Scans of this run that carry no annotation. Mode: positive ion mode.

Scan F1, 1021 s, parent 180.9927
very strong [over 70%]: 139.9949; 180.9914. strong [30 to 70%]: 122.9701; 122.9811; 122.9732; 139.9915; 163.9735; 163.9988.

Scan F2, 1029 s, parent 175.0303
very strong [over 70%]: 175.0289. strong [30 to 70%]: 115.0881; 88.0258; 98.9837; 116.9783; 133.9792; 134.0004.

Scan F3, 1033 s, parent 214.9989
very strong [over 70%]: 215.0020. strong [30 to 70%]: 214.9978. medium [10 to 30%]: 59.0643; 59.0686; 127.1109; 156.9508. weak [up to 10%]: 173.0793.

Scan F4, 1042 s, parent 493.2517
very strong [over 70%]: 435.2672; 435.2584. strong [30 to 70%]: 435.2790. medium [10 to 30%]: 435.2495; 493.2481; 493.2544. weak [up to 10%]: 102.1233.

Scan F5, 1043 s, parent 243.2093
very strong [over 70%]: 183.0269; 183.0193. strong [30 to 70%]: 141.9945; 184.9895. medium [10 to 30%]: 113.0568; 142.0012; 165.9913; 243.2092; 124.9693; 183.9743.

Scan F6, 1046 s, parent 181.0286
very strong [over 70%]: 181.0296. strong [30 to 70%]: 181.0258; 122.9718. medium [10 to 30%]: 139.9968; 140.0018; 139.9917; 122.9765; 122.9656; 122.9859; 163.9646.

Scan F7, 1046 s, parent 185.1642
very strong [over 70%]: 185.1629; 185.1668. strong [30 to 70%]: 84.0811; 126.0873; 142.9376.

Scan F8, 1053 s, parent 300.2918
very strong [over 70%]: 283.1739. strong [30 to 70%]: 283.1691; 283.1834; 283.1620; 283.1881. medium [10 to 30%]: 133.0894; 300.2915. weak [up to 10%]: 239.1478; 242.0494; 283.2595; 289.8221.

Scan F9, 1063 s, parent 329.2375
very strong [over 70%]: 329.2369; 252.9993. strong [30 to 70%]: 174.9939; 174.9883; 176.9901; 252.9948; 98.9839; 250.9942. medium [10 to 30%]: 98.9811.

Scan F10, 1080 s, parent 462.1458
very strong [over 70%]: 445.1059; 445.1208; 462.1465; 445.1148. strong [30 to 70%]: 445.1327; 429.0905; 429.0992; 429.0788. medium [10 to 30%]: 445.0999; 341.0229.

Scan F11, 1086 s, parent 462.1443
very strong [over 70%]: 445.1238; 445.1119. strong [30 to 70%]: 462.1465; 445.1059; 462.1404; 445.1357. medium [10 to 30%]: 429.0846; 341.0125; 429.0905; 445.1447. weak [up to 10%]: 429.0612.

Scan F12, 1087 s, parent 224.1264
very strong [over 70%]: 224.1259. medium [10 to 30%]: 207.1574; 165.0576. weak [up to 10%]: 165.0449; 182.1628; 208.0307; 62.9833; 77.0484; 140.0856.

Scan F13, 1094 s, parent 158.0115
very strong [over 70%]: 98.9756; 158.0133. strong [30 to 70%]: 98.9784; 98.9728. medium [10 to 30%]: 98.9826. weak [up to 10%]: 97.9927; 140.0019; 54.9851.

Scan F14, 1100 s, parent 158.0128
very strong [over 70%]: 98.9768; 158.0112; 98.9740. weak [up to 10%]: 98.0947; 97.9911.

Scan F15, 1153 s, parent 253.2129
very strong [over 70%]: 98.9884; 253.2129; 98.9827. strong [30 to 70%]: 211.1582; 59.0646; 84.0774; 174.9903; 176.9902.

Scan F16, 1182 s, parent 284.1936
very strong [over 70%]: 239.1465; 284.1933. strong [30 to 70%]: 239.1399; 239.1530; 249.1823.

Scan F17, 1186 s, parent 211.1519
very strong [over 70%]: 211.1523; 211.1482. medium [10 to 30%]: 169.0974; 169.1085; 98.9828; 127.0589; 166.8816; 193.1200. weak [up to 10%]: 153.1199; 154.0795.

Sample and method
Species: Homo sapiens
Preparation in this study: Plasma lipid extraction; UPLC (ACQUITY H-Class) coupled to TripleTOF 5600 mass spectrometer.
Run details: material: plasma
Title: Comparable plasma lipid changes in patients with high-grade cervical intraepithelial neoplasia and patients with cervical cancer
